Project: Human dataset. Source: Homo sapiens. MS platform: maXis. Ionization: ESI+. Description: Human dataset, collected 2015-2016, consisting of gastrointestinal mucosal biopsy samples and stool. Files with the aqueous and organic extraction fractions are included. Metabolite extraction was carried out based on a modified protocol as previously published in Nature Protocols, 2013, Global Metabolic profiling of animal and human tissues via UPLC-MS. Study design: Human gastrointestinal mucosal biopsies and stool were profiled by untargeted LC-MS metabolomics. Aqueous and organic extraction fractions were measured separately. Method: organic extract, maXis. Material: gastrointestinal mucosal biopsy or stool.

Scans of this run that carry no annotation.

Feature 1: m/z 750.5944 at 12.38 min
(93.0786, 622)  (105.0758, 504)  (107.0918, 521)  (119.0954, 721)
(121.1119, 634)  (131.0949, 502)  (159.1293, 703)  (184.0865, 2874)
(203.1943, 514)  (266.3022, 833)  (279.2875, 1188)  (361.2985, 2058)
(364.2875, 1744)  (365.2892, 769)  (387.3172, 10000)  (388.3195, 3477)
(389.3220, 1107)  (390.3019, 521)  (438.3244, 509)  (609.5652, 764)
(610.5699, 535)  (611.5812, 530)

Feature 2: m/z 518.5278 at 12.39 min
(79.9054, 445)  (104.1184, 646)  (121.1250, 698)  (122.1062, 419)
(135.1233, 419)  (137.1248, 506)  (149.1416, 506)  (169.0396, 454)
(184.0874, 480)  (210.7849, 471)  (250.2706, 2817)  (261.8251, 515)
(262.2713, 10000)  (263.2765, 2076)  (264.2811, 1283)  (280.2845, 3044)
(281.3089, 445)  (369.2340, 393)  (380.9721, 410)  (488.5132, 419)
(515.4306, 567)  (518.5214, 436)

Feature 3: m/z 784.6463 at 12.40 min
(125.0097, 663)  (184.0902, 10000)  (185.0910, 1787)  (186.0922, 210)
(784.6434, 1810)

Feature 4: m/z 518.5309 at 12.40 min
(105.0866, 309)  (109.1165, 435)  (113.0087, 544)  (121.1092, 330)
(125.0056, 351)  (133.1094, 325)  (184.0903, 518)  (233.1777, 298)
(250.2725, 1042)  (251.2833, 304)  (256.2732, 314)  (257.2830, 335)
(262.2717, 10000)  (263.2749, 1215)  (264.2829, 571)  (264.3261, 314)
(265.2914, 309)  (280.2856, 2267)  (281.2883, 461)  (282.2984, 414)
(515.4145, 345)  (518.5240, 340)

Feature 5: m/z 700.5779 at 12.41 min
(109.1093, 528)  (121.1092, 516)  (135.1271, 469)  (147.1305, 418)
(163.1601, 412)  (179.1934, 319)  (184.0878, 853)  (263.2578, 579)
(266.3058, 1205)  (267.3054, 374)  (279.2884, 1260)  (280.2935, 486)
(306.3011, 431)  (311.2819, 349)  (337.2991, 10000)  (337.3409, 557)
(338.3023, 2705)  (339.3092, 540)  (364.2887, 2316)  (365.2929, 518)
(438.3292, 349)  (559.5479, 482)

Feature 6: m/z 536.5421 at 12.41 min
(250.2717, 1051)  (251.2737, 226)  (262.2727, 10000)  (263.2763, 2137)
(264.2856, 526)  (280.2844, 1469)  (281.2867, 350)  (518.5293, 268)

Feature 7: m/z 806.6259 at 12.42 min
(125.0101, 276)  (146.9931, 2104)  (184.0878, 10000)  (185.0916, 453)
(601.5630, 491)  (602.5672, 262)  (623.5467, 1433)  (624.5494, 592)
(747.5482, 1121)  (748.5516, 518)  (806.6255, 1589)

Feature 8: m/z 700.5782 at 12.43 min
(95.0932, 296)  (109.1100, 527)  (123.1264, 315)  (135.1266, 450)
(137.1425, 468)  (147.1267, 370)  (155.0227, 349)  (161.1433, 350)
(184.0867, 523)  (245.2460, 276)  (263.2564, 659)  (266.3052, 865)
(279.2888, 829)  (306.3043, 500)  (313.2979, 363)  (337.2991, 10000)
(338.3024, 2440)  (339.3046, 410)  (364.2875, 1741)  (365.2914, 287)
(559.5482, 905)  (560.5522, 394)

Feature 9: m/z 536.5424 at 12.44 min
(236.2528, 349)  (250.2729, 1322)  (251.2773, 303)  (256.2888, 224)
(262.2728, 10000)  (263.2742, 1915)  (264.2883, 2473)  (265.2895, 417)
(280.2839, 1216)  (281.2874, 253)  (282.3037, 485)  (518.5303, 356)

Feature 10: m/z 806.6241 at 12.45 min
(125.0089, 312)  (146.9927, 3245)  (184.0873, 10000)  (185.0896, 374)
(601.5611, 786)  (602.5614, 375)  (623.5448, 1770)  (624.5470, 883)
(625.5504, 223)  (747.5449, 1383)  (748.5490, 661)  (806.6236, 1923)

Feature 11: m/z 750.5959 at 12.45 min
(105.0771, 525)  (119.0939, 892)  (121.1101, 459)  (133.1109, 555)
(135.1266, 617)  (147.1279, 637)  (184.0869, 3113)  (185.0903, 580)
(203.1940, 1170)  (269.2452, 632)  (292.3204, 873)  (305.3053, 470)
(361.2995, 10000)  (362.3024, 2279)  (364.2869, 663)  (387.3175, 2406)
(388.3208, 624)  (390.3039, 2571)  (391.3070, 811)  (609.5654, 1080)
(610.5708, 501)  (611.5821, 595)

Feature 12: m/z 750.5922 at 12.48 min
(119.0945, 824)  (121.1098, 594)  (131.0944, 441)  (133.1099, 756)
(147.1264, 504)  (157.1103, 511)  (161.1417, 553)  (171.1275, 501)
(184.0860, 3242)  (185.0889, 652)  (203.1930, 1366)  (269.2454, 710)
(292.3204, 759)  (305.3033, 523)  (330.3016, 602)  (361.2980, 10000)
(362.3006, 2505)  (387.3162, 1454)  (390.3026, 2832)  (391.3057, 529)
(609.5623, 974)  (611.5763, 546)

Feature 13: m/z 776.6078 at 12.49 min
(117.0800, 1163)  (120.9727, 1198)  (133.1117, 1118)  (146.9921, 2737)
(184.0853, 10000)  (185.0877, 2327)  (292.3208, 1049)  (293.3302, 1505)
(337.2942, 981)  (361.2971, 1255)  (385.2976, 3398)  (386.3038, 1505)
(387.3134, 4573)  (388.3175, 2578)  (389.3293, 2463)  (390.3032, 2280)
(575.5350, 2155)  (597.5250, 6577)  (635.5753, 1494)  (721.5251, 3262)
(731.5299, 2634)  (773.5829, 1471)

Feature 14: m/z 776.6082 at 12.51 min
(121.1076, 1420)  (123.1260, 1040)  (133.1118, 1810)  (146.9913, 5190)
(147.1274, 1250)  (155.0226, 1180)  (184.0861, 7642)  (185.0871, 1620)
(213.1783, 1429)  (292.3157, 1560)  (356.3196, 1090)  (361.2972, 1370)
(385.2988, 1060)  (387.3146, 10000)  (388.3156, 4370)  (390.3021, 2510)
(464.3401, 1060)  (575.5378, 1260)  (597.5187, 2330)  (635.5791, 2000)
(721.5276, 4351)  (773.5718, 1090)

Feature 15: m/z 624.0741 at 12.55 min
(125.9997, 203)  (351.9823, 268)  (393.9964, 438)  (414.0030, 278)
(456.0161, 201)  (476.0255, 457)  (478.0218, 670)  (540.0415, 1268)
(541.0445, 251)  (558.0513, 609)  (622.0714, 10000)  (624.0735, 293)

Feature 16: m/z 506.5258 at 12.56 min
(93.0460, 524)  (95.0905, 540)  (138.0125, 616)  (148.1303, 540)
(169.0412, 498)  (209.0559, 473)  (224.1912, 524)  (224.2656, 726)
(236.2472, 515)  (237.2641, 591)  (238.2690, 2737)  (239.2661, 786)
(242.2627, 659)  (250.2699, 10000)  (251.2711, 2028)  (252.2728, 768)
(256.2820, 659)  (264.2896, 1478)  (265.2847, 515)  (266.2955, 473)
(268.2802, 2559)  (282.2905, 819)

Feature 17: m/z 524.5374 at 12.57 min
(236.2522, 265)  (238.2697, 1168)  (239.2719, 254)  (250.2698, 10000)
(251.2730, 2119)  (252.2799, 260)  (256.2808, 228)  (264.2861, 1512)
(265.2913, 351)  (268.2821, 1696)  (269.2850, 289)  (282.2988, 302)
(506.5287, 240)

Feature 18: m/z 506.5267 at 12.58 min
(95.0935, 241)  (98.9289, 308)  (123.1226, 217)  (125.0046, 221)
(135.1273, 237)  (137.1102, 205)  (174.9986, 233)  (181.1097, 288)
(191.8472, 221)  (224.2557, 375)  (236.2522, 825)  (238.2695, 1528)
(250.2692, 10000)  (251.2709, 1544)  (252.2785, 561)  (257.2810, 209)
(264.2865, 1086)  (268.2795, 1875)  (360.2165, 264)  (488.5190, 529)
(504.3731, 237)  (506.5293, 205)

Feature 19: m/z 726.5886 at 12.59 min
(107.0928, 659)  (119.0919, 776)  (133.1115, 748)  (135.1253, 671)
(149.1436, 857)  (203.1920, 917)  (266.3025, 765)  (269.2466, 805)
(279.2853, 834)  (305.3043, 693)  (337.2961, 10000)  (338.3012, 2192)
(339.3105, 1118)  (361.2985, 4932)  (362.2991, 1132)  (363.3130, 1183)
(364.2833, 1473)  (390.3034, 1412)  (583.5453, 625)  (585.5606, 2416)
(586.5618, 991)  (587.5716, 756)

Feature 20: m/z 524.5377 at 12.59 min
(236.2538, 320)  (238.2695, 1154)  (239.2727, 305)  (250.2702, 10000)
(251.2726, 2175)  (252.2799, 276)  (256.2798, 243)  (264.2855, 1204)
(265.2907, 266)  (268.2810, 1659)  (269.2852, 511)  (282.2956, 233)
(506.5242, 261)

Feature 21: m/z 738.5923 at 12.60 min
(107.0907, 1011)  (119.0923, 852)  (123.1248, 1021)  (133.1091, 1056)
(135.1266, 896)  (146.9923, 1136)  (147.1269, 1420)  (171.1285, 994)
(184.0846, 2166)  (203.1950, 1287)  (269.2446, 1047)  (275.2856, 870)
(280.3182, 2218)  (287.2540, 861)  (293.3023, 1313)  (361.2983, 10000)
(362.3006, 3655)  (378.3020, 4207)  (379.3055, 1127)  (389.3354, 1118)
(597.5642, 2954)  (601.5569, 2263)

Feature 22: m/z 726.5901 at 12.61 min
(95.0921, 793)  (109.1088, 828)  (119.0947, 642)  (121.1092, 699)
(135.1300, 569)  (147.1267, 701)  (161.1447, 572)  (184.0851, 766)
(266.2973, 882)  (279.2892, 1251)  (292.3201, 709)  (337.2956, 10000)
(338.2996, 3462)  (339.3090, 1327)  (361.2986, 3499)  (362.3020, 769)
(363.3133, 3120)  (364.2855, 1298)  (390.3025, 1351)  (391.3046, 585)
(585.5623, 1093)  (587.5734, 556)

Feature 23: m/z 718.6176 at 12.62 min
(123.1272, 208)  (125.0089, 427)  (184.0859, 10000)  (185.0891, 1050)
(186.0893, 236)  (313.2931, 236)  (575.5403, 444)  (577.5560, 1770)
(578.5577, 876)  (579.5698, 367)  (716.6051, 228)  (718.6247, 307)

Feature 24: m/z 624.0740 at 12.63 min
(289.9638, 203)  (331.9754, 210)  (393.9978, 454)  (414.0041, 202)
(415.9963, 269)  (456.0179, 441)  (476.0258, 399)  (478.0199, 587)
(540.0413, 1190)  (541.0423, 247)  (558.0535, 487)  (622.0703, 10000)
(624.0735, 285)

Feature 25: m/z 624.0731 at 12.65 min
(393.9970, 464)  (414.0032, 267)  (415.9992, 367)  (456.0175, 401)
(476.0227, 456)  (478.0188, 773)  (540.0427, 1720)  (558.0528, 524)
(622.0688, 10000)  (624.0730, 383)

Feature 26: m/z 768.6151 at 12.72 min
(125.0075, 267)  (184.0845, 10000)  (185.0870, 649)  (186.0907, 214)
(203.1930, 257)  (330.2964, 305)  (341.3251, 1048)  (342.3296, 299)
(627.5701, 2734)  (628.5716, 1157)  (629.5770, 310)  (766.6155, 224)

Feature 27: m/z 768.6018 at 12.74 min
(107.0922, 224)  (109.1083, 219)  (125.0080, 228)  (184.0844, 10000)
(185.0875, 685)  (203.1914, 410)  (267.2828, 254)  (310.3283, 224)
(330.2993, 446)  (341.3253, 1771)  (342.3290, 546)  (627.5706, 3855)
(628.5735, 2036)  (629.5743, 445)

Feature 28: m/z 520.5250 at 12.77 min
(95.0864, 388)  (107.0886, 440)  (116.9319, 396)  (152.1440, 454)
(159.1168, 388)  (169.0362, 374)  (189.9785, 388)  (218.0445, 403)
(240.2445, 440)  (250.2608, 374)  (252.2761, 2310)  (253.2779, 821)
(256.2705, 931)  (264.2765, 10000)  (265.2787, 1803)  (266.2939, 535)
(267.2737, 425)  (270.1673, 462)  (282.2893, 1510)  (282.3383, 462)
(476.4979, 388)  (481.2896, 403)

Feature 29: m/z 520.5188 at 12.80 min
(252.2726, 1228)  (253.2764, 329)  (264.2735, 10000)  (265.2762, 2076)
(266.2785, 237)  (282.2837, 2057)  (283.2856, 273)

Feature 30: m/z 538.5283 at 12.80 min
(252.2734, 1393)  (253.2761, 207)  (256.2680, 208)  (264.2748, 10000)
(265.2769, 2289)  (282.2844, 1957)  (283.2872, 317)  (520.5172, 361)

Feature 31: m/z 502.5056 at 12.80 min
(85.9680, 328)  (109.1060, 453)  (159.2046, 482)  (207.1044, 338)
(236.2339, 309)  (250.2546, 415)  (262.7748, 530)  (264.2725, 10000)
(264.3335, 444)  (265.2745, 1273)  (277.2664, 376)  (295.1888, 309)
(330.2852, 396)  (347.1822, 627)  (363.3025, 424)  (389.2602, 386)
(477.8322, 367)  (488.4185, 318)  (499.3161, 434)  (499.3713, 800)
(499.4272, 472)  (500.5250, 309)

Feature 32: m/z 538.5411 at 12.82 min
(252.2792, 2527)  (253.2819, 398)  (256.2737, 338)  (264.2821, 10000)
(264.8114, 411)  (265.2831, 4441)  (266.2861, 300)  (282.2911, 3438)
(283.2942, 567)  (520.5292, 564)

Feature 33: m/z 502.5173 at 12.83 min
(115.9139, 542)  (121.1028, 643)  (133.1071, 492)  (149.1369, 392)
(151.1586, 512)  (163.1500, 522)  (196.0247, 472)  (201.9523, 341)
(236.2606, 502)  (250.2602, 693)  (256.2643, 823)  (261.2331, 462)
(264.2795, 10000)  (264.8288, 512)  (265.2805, 1958)  (266.2854, 331)
(299.2083, 442)  (361.2897, 522)  (405.2106, 512)  (459.3369, 361)
(461.4481, 392)  (500.5363, 381)

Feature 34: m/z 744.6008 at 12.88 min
(95.0900, 419)  (109.1082, 339)  (121.1095, 373)  (123.1266, 237)
(125.0075, 264)  (135.1243, 303)  (149.1449, 299)  (151.1575, 335)
(155.0227, 260)  (184.0853, 10000)  (185.0883, 645)  (247.2604, 391)
(265.2689, 586)  (266.2747, 258)  (267.2884, 289)  (308.3155, 419)
(309.3193, 245)  (339.3126, 615)  (603.5717, 5024)  (604.5714, 2942)
(605.5807, 733)  (742.6187, 529)

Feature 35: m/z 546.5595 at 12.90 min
(114.0986, 557)  (124.0307, 435)  (143.1169, 458)  (147.1255, 481)
(217.2218, 542)  (250.2698, 1510)  (262.2700, 10000)  (263.2731, 3113)
(264.2841, 1388)  (265.1064, 443)  (265.2867, 900)  (279.1068, 603)
(280.2842, 2578)  (282.2944, 572)  (282.3207, 519)  (284.3159, 663)
(357.1779, 526)  (361.1750, 458)  (476.0235, 565)  (543.4126, 610)
(544.5061, 443)  (546.5626, 839)

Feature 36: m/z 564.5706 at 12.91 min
(250.2689, 1140)  (251.2728, 228)  (252.2848, 319)  (262.2705, 10000)
(263.2730, 2078)  (264.2860, 2620)  (265.2895, 504)  (280.2820, 1810)
(281.2843, 362)  (282.2968, 562)  (546.5583, 446)  (547.5575, 235)

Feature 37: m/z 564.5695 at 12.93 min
(96.0864, 216)  (107.0919, 269)  (234.2368, 305)  (236.2524, 563)
(250.2698, 1138)  (252.2851, 1180)  (253.2854, 262)  (262.2697, 8755)
(263.2729, 2739)  (264.2857, 10000)  (265.2878, 2146)  (266.2970, 386)
(280.2816, 1241)  (281.2837, 456)  (282.2971, 1854)  (283.3011, 548)
(284.3114, 340)  (516.5447, 323)  (517.5459, 216)  (528.5527, 233)
(546.5568, 571)  (547.5628, 248)

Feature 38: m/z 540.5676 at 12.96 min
(95.0917, 384)  (109.1073, 396)  (123.1251, 203)  (240.2820, 205)
(254.2994, 762)  (256.2789, 5459)  (257.2820, 997)  (264.2839, 505)
(266.3003, 5430)  (267.3032, 1120)  (284.3118, 8584)  (285.3151, 1990)
(286.3193, 220)  (302.3235, 1488)  (303.3262, 219)  (504.5441, 838)
(505.5450, 322)  (522.5549, 10000)  (523.5583, 2869)  (524.5608, 690)
(540.5647, 365)

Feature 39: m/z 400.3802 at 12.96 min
(45.9687, 627)  (95.0947, 627)  (126.9581, 504)  (130.0837, 525)
(131.9814, 555)  (170.0055, 648)  (172.1447, 1019)  (187.1338, 535)
(193.1358, 627)  (201.1011, 627)  (221.9480, 504)  (243.9686, 669)
(244.1798, 515)  (246.1976, 525)  (249.0025, 545)  (284.2786, 957)
(306.8752, 555)  (349.3038, 607)  (370.3356, 731)  (385.3878, 710)
(398.4405, 504)  (400.3819, 10000)

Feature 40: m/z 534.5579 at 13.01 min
(98.0705, 1298)  (125.1445, 934)  (170.0694, 823)  (219.2303, 892)
(236.2622, 837)  (250.2713, 1437)  (252.2845, 2539)  (264.2848, 10000)
(265.2852, 1116)  (266.1236, 837)  (266.2983, 892)  (267.3118, 906)
(278.3010, 6807)  (278.3466, 865)  (279.3034, 2524)  (279.3391, 934)
(280.2841, 2175)  (282.3001, 3765)  (296.3123, 1687)  (389.1809, 1158)
(430.3441, 977)  (531.4135, 1255)

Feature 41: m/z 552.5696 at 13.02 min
(250.2686, 998)  (251.2735, 246)  (252.2845, 1242)  (253.2868, 347)
(264.2859, 10000)  (265.2878, 2369)  (266.3000, 687)  (268.2769, 271)
(270.2961, 296)  (278.3025, 3176)  (279.3056, 514)  (282.2972, 2153)
(283.2998, 625)  (296.3134, 711)  (297.3195, 244)  (534.5596, 297)
(535.5590, 238)

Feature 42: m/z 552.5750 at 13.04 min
(250.2718, 964)  (252.2869, 1181)  (253.2896, 249)  (264.2887, 10000)
(265.2924, 2183)  (266.2972, 243)  (270.2989, 213)  (278.3044, 917)
(282.3007, 1384)  (283.3029, 323)  (534.5641, 341)

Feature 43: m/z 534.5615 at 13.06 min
(109.1139, 409)  (236.2562, 380)  (250.2691, 1777)  (251.2702, 497)
(252.2844, 1035)  (253.2837, 345)  (254.2711, 473)  (256.2719, 351)
(264.2864, 10000)  (265.2908, 2607)  (266.3003, 596)  (270.2924, 608)
(278.3000, 549)  (280.2786, 917)  (282.2984, 1444)  (283.3020, 579)
(296.3153, 479)  (373.1744, 380)  (384.2143, 351)  (389.2490, 356)
(531.4231, 684)  (532.4122, 626)

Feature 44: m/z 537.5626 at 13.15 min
(254.2631, 243)  (264.2821, 598)  (281.3101, 2043)  (282.2945, 10000)
(283.2972, 1940)  (284.3023, 229)  (299.3211, 2517)  (300.3256, 594)
(535.3542, 217)  (537.5601, 300)

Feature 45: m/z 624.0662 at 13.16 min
(289.9590, 258)  (331.9710, 425)  (393.9903, 410)  (413.9975, 290)
(415.9957, 273)  (456.0135, 259)  (476.0153, 367)  (478.0146, 656)
(540.0338, 1438)  (541.0368, 291)  (558.0468, 485)  (622.0612, 10000)
(624.0648, 258)

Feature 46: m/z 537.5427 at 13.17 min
(264.2713, 445)  (281.2976, 1617)  (282.2835, 10000)  (283.2865, 1708)
(284.2899, 327)  (299.3094, 2336)  (300.3122, 316)  (537.5403, 359)

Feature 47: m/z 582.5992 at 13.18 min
(61.0434, 365)  (114.0884, 387)  (219.9496, 343)  (271.2743, 409)
(281.2990, 2235)  (282.1291, 437)  (282.2839, 10000)  (283.2856, 2489)
(299.3108, 4551)  (300.3132, 675)  (301.3500, 338)  (310.3153, 332)
(520.5316, 487)  (537.5395, 1775)  (538.5428, 974)  (539.4393, 359)
(539.5396, 481)  (558.0362, 365)  (579.3563, 797)  (580.3652, 703)
(580.4006, 332)  (580.5443, 387)

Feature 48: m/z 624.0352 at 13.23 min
(290.9300, 207)  (331.9551, 281)  (393.9730, 516)  (413.9792, 238)
(415.9745, 329)  (455.9918, 391)  (475.9965, 388)  (477.9931, 602)
(540.0071, 1559)  (541.0124, 321)  (558.0202, 504)  (622.0319, 10000)
(624.0358, 288)

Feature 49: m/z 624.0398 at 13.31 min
(269.9387, 327)  (331.9558, 427)  (351.9628, 206)  (393.9715, 502)
(413.9821, 453)  (415.9743, 233)  (455.9874, 296)  (475.9938, 405)
(477.9914, 700)  (540.0101, 1636)  (541.0094, 352)  (558.0199, 512)
(622.0325, 10000)  (624.0401, 406)

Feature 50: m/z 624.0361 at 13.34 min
(269.9435, 223)  (289.9442, 370)  (331.9532, 220)  (351.9619, 366)
(353.9565, 310)  (393.9709, 492)  (413.9777, 206)  (415.9728, 332)
(455.9895, 475)  (457.9926, 202)  (475.9974, 392)  (477.9914, 657)
(540.0082, 1427)  (541.0133, 345)  (558.0154, 809)  (622.0311, 10000)
(624.0352, 218)

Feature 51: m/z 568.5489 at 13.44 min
(121.0989, 826)  (133.0912, 637)  (212.2325, 1057)  (219.1009, 881)
(247.2025, 745)  (254.2791, 962)  (264.2666, 786)  (266.2797, 3225)
(267.2596, 935)  (267.2835, 975)  (284.2861, 10000)  (284.3322, 1152)
(285.2896, 2385)  (297.1423, 651)  (302.2956, 1395)  (302.3197, 854)
(308.3371, 704)  (549.9469, 637)  (550.5391, 6841)  (550.8376, 908)
(552.5399, 1138)  (554.2484, 854)

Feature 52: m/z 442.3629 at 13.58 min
(150.1193, 1109)  (200.0579, 783)  (202.1636, 946)  (227.1241, 1174)
(234.0326, 963)  (239.0890, 571)  (240.1290, 865)  (240.2399, 587)
(242.1352, 930)  (245.1506, 963)  (258.1598, 783)  (270.0070, 800)
(303.1848, 800)  (331.1826, 669)  (381.7921, 963)  (382.1456, 767)
(395.1033, 701)  (409.1812, 636)  (424.1888, 522)  (439.9086, 897)
(440.2213, 522)  (442.3670, 10000)

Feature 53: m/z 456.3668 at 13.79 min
(147.0874, 672)  (171.1317, 992)  (195.0668, 580)  (219.1563, 504)
(246.1487, 916)  (254.1618, 489)  (370.0840, 855)  (387.2326, 626)
(398.1943, 672)  (440.3661, 611)  (454.3059, 901)  (456.3700, 10000)

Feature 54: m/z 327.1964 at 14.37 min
(111.0723, 909)  (128.9478, 909)  (140.9683, 925)  (157.9719, 942)
(176.8459, 844)  (187.2071, 925)  (197.9835, 812)  (199.0561, 925)
(210.8671, 2078)  (212.8546, 958)  (221.8534, 909)  (238.8609, 1770)
(240.2526, 828)  (243.8577, 2338)  (245.8563, 1266)  (253.8793, 812)
(261.8748, 844)  (269.1652, 876)  (313.1465, 1006)  (322.3512, 861)
(325.1877, 861)  (327.1940, 10000)

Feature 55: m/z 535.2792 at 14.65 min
(126.0171, 472)  (178.0280, 887)  (264.2591, 787)  (282.2458, 515)
(299.0656, 515)  (318.7525, 544)  (365.1217, 501)  (371.0440, 501)
(403.1198, 916)  (409.1489, 558)  (428.9998, 729)  (449.1829, 601)
(450.1982, 515)  (461.2174, 687)  (487.2730, 729)  (489.2671, 930)
(512.3156, 715)  (529.9980, 472)  (532.3389, 615)  (533.3132, 1002)
(535.2816, 10000)

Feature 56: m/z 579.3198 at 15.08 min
(243.1567, 643)  (245.0386, 625)  (251.1058, 938)  (313.1967, 809)
(357.1470, 551)  (375.2013, 1121)  (393.7836, 1158)  (396.1538, 570)
(419.0090, 754)  (443.1158, 662)  (505.3178, 625)  (571.4800, 643)
(576.3704, 956)  (577.3537, 790)  (579.3214, 10000)

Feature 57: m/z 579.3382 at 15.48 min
(231.0900, 854)  (257.1308, 1164)  (327.2343, 709)  (371.2385, 654)
(395.4503, 637)  (416.1502, 582)  (451.1999, 564)  (534.6020, 800)
(535.2686, 836)  (537.5520, 854)  (554.9637, 691)  (576.3931, 637)
(577.2524, 800)  (577.3622, 818)  (579.3370, 10000)

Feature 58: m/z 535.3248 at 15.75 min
(214.0789, 820)  (245.1174, 803)  (301.2085, 585)  (314.1504, 1070)
(331.0106, 619)  (334.8042, 870)  (356.2618, 1254)  (398.0293, 953)
(409.1946, 853)  (419.4349, 619)  (450.2147, 619)  (489.3167, 602)
(526.7296, 502)  (532.3557, 703)  (532.4063, 1003)  (533.2643, 753)
(533.3138, 903)  (533.3539, 886)  (533.4113, 502)  (535.3219, 10000)

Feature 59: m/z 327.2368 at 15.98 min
(108.9177, 1166)  (116.9801, 1367)  (117.9613, 1700)  (124.0983, 1267)
(126.9689, 1033)  (141.9999, 1117)  (192.8763, 1183)  (193.1348, 1117)
(199.9256, 1050)  (202.8692, 2800)  (215.8951, 2649)  (217.8948, 1884)
(220.8718, 2966)  (221.8806, 1516)  (222.8736, 1133)  (232.8734, 1783)
(233.9032, 1716)  (235.9042, 2749)  (241.8808, 1050)  (251.9165, 1216)
(261.8997, 1533)  (327.2360, 10000)

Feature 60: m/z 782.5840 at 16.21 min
(109.1031, 790)  (146.9858, 9316)  (162.1510, 524)  (165.0009, 699)
(184.0784, 4822)  (206.0571, 573)  (239.2411, 531)  (361.2890, 552)
(387.2864, 573)  (467.2622, 545)  (577.5305, 2739)  (578.5301, 1475)
(579.5361, 971)  (599.5132, 6836)  (599.5922, 566)  (600.5200, 2627)
(601.5115, 657)  (723.5071, 4102)  (724.5134, 3320)  (725.5124, 1055)
(779.4523, 643)  (782.5841, 10000)

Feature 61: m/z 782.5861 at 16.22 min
(109.1029, 295)  (146.9859, 10000)  (147.9889, 354)  (184.0785, 1925)
(185.0816, 219)  (239.2431, 334)  (247.2486, 254)  (441.2490, 376)
(467.2631, 408)  (577.5328, 3120)  (578.5371, 1553)  (579.5397, 332)
(599.5159, 5664)  (600.5205, 2102)  (601.5264, 592)  (723.5109, 5303)
(724.5153, 2881)  (725.5151, 768)  (782.5869, 8765)

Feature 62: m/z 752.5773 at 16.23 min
(107.0885, 1506)  (129.0578, 1334)  (135.1203, 1775)  (146.9860, 7930)
(184.0808, 2194)  (203.1848, 2593)  (269.2311, 1486)  (294.3231, 2759)
(307.3069, 3611)  (330.2858, 1726)  (361.2817, 10000)  (362.2871, 3652)
(363.2896, 1609)  (392.3029, 4492)  (551.5192, 1768)  (573.5007, 3955)
(611.5594, 1520)  (613.5734, 3074)  (614.5704, 1953)  (697.4939, 2421)
(707.5156, 2084)  (750.5540, 1885)

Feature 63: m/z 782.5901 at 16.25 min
(146.9867, 10000)  (147.9904, 268)  (184.0791, 877)  (239.2432, 293)
(265.2610, 232)  (441.2502, 211)  (467.2667, 422)  (526.3414, 200)
(577.5356, 2766)  (578.5388, 1122)  (579.5417, 268)  (599.5184, 4941)
(600.5211, 2002)  (601.5256, 466)  (723.5133, 4258)  (724.5169, 1724)
(725.5190, 454)  (782.5891, 5845)
